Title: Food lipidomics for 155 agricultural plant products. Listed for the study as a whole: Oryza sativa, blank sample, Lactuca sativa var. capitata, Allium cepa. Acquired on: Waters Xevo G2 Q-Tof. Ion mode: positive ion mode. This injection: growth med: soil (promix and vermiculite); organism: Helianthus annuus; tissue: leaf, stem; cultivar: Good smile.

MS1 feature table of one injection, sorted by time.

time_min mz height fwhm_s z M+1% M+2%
5.07 337.274 1.6e4 7 1 18 -
5.07 593.514 9.5e3 7 - - -
5.07 440.444 7.7e3 7 - - -
5.07 615.495 6.6e3 8 1 41 12
5.07 652.580 6.0e3 7 1 23 -
5.07 263.239 2.8e3 7 - - -
5.10 925.533 2.8e3 8 - - -
5.10 815.603 2.3e3 11 - - -
5.13 575.502 3.0e4 10 1 43 -
5.13 636.554 2.7e4 10 1 44 -
5.13 814.631 1.4e4 8 1 50 14
5.13 535.472 5.2e3 9 - - -
5.13 844.601 3.0e3 11 - - -
5.15 885.549 3.4e4 6 1 64 13
5.15 655.607 4.8e3 5 - - -
5.20 894.731 1.6e3 5 - - -
5.21 893.302 2.6e3 8 - - -
5.23 893.540 7.1e5 9 1 71 38
5.23 1341.318 2.2e3 7 - - -
5.23 894.690 1.7e3 9 - - -
5.24 895.409 3.6e3 7 - - -
5.26 892.534 1.0e5 8 - - -
5.26 571.453 1.7e3 14 - - -
5.28 844.686 4.8e4 7 1 55 16
5.28 570.442 6.9e3 10 1 42 -
5.28 907.523 6.8e3 9 1 68 40
5.28 891.526 5.5e3 9 - - -
5.28 937.532 5.0e3 6 1 74 44
5.28 682.633 4.9e3 5 - - -
5.30 798.594 2.5e3 6 - - -
5.30 799.610 2.0e3 7 - - -
5.30 624.555 1.9e3 7 - - -
5.33 552.432 3.3e4 17 1 46 12
5.33 885.550 9.1e3 7 1 63 25
5.33 814.634 4.0e3 11 1 50 -
5.35 953.567 1.4e4 8 1 75 38
5.35 852.670 8.8e3 7 1 66 -
5.35 758.568 4.8e3 47 - - -
5.35 951.594 3.0e3 26 - - -
5.35 786.601 2.2e3 14 - - -
5.35 661.575 2.0e3 7 1 62 -
5.38 612.555 1.5e4 7 1 40 -
5.38 828.688 1.0e4 7 1 63 -
5.41 535.429 2.3e4 12 1 50 9
5.41 639.611 4.8e3 7 - - -
5.44 749.620 1.9e4 7 1 58 15
5.44 784.659 1.2e4 7 1 64 -
5.44 545.507 5.9e3 5 - - -
5.44 875.530 2.8e3 5 1 41 -
5.44 551.423 2.5e3 25 - - -
5.44 826.683 1.7e3 7 - - -
5.47 1002.744 2.5e3 11 - - -
5.50 858.701 1.8e4 9 1 55 -
5.50 812.616 4.0e3 6 - - -
5.50 696.646 1.8e3 11 - - -
5.54 893.541 2.7e5 9 1 71 40
5.54 800.614 2.4e4 9 1 52 19
5.54 852.670 1.1e4 7 1 62 -
5.54 639.576 7.7e3 11 1 25 -
5.54 1044.752 2.4e3 9 - - -
5.57 892.532 2.9e4 7 - - -
5.57 893.432 3.0e3 12 - - -
5.59 841.648 1.9e3 7 - - -
5.59 664.596 1.7e3 8 1 33 -
5.62 468.478 8.3e3 7 - - -
5.62 563.502 8.0e3 7 1 31 -
5.62 759.572 2.3e3 22 - - -
5.65 854.682 1.1e5 8 1 60 21
5.65 870.622 2.7e3 26 - - -
5.65 397.382 2.4e3 6 - - -
5.65 873.645 2.0e3 8 - - -
5.65 1577.176 1.9e3 6 - - -
5.65 859.635 1.8e3 33 - - -
5.67 682.631 8.9e4 6 1 48 11
5.67 652.622 8.8e3 9 - - -
5.67 898.696 8.4e3 8 1 52 24
5.69 553.440 7.7e3 9 - - -
5.69 978.745 3.2e3 8 1 56 -
5.75 872.714 4.6e4 7 1 58 -
5.75 826.629 1.6e4 7 1 53 15
5.75 710.662 3.7e3 8 1 55 -
5.75 756.552 2.1e3 49 1 55 -
5.75 782.563 1.9e3 39 1 49 -
5.75 894.698 1.7e3 7 - - -
5.78 842.665 3.5e4 14 1 57 15
5.78 814.627 1.7e4 8 1 43 -
5.78 1046.769 1.3e4 7 1 66 -
5.78 869.557 7.7e3 11 1 76 -
5.78 780.550 2.2e3 47 - - -
5.81 887.569 3.3e3 11 1 56 -
5.81 873.634 2.3e3 8 1 44 22
5.83 1052.772 6.7e3 14 1 75 25
5.85 830.682 1.5e4 6 1 56 -
5.85 684.647 1.1e4 6 1 39 -
5.91 666.638 4.0e4 8 1 46 12
5.93 696.649 1.4e4 8 1 54 13
5.93 798.639 4.7e3 14 1 68 -
5.96 856.698 1.3e5 7 1 57 19
5.96 868.677 1.5e4 15 1 57 -
5.96 397.383 5.0e3 11 1 36 -
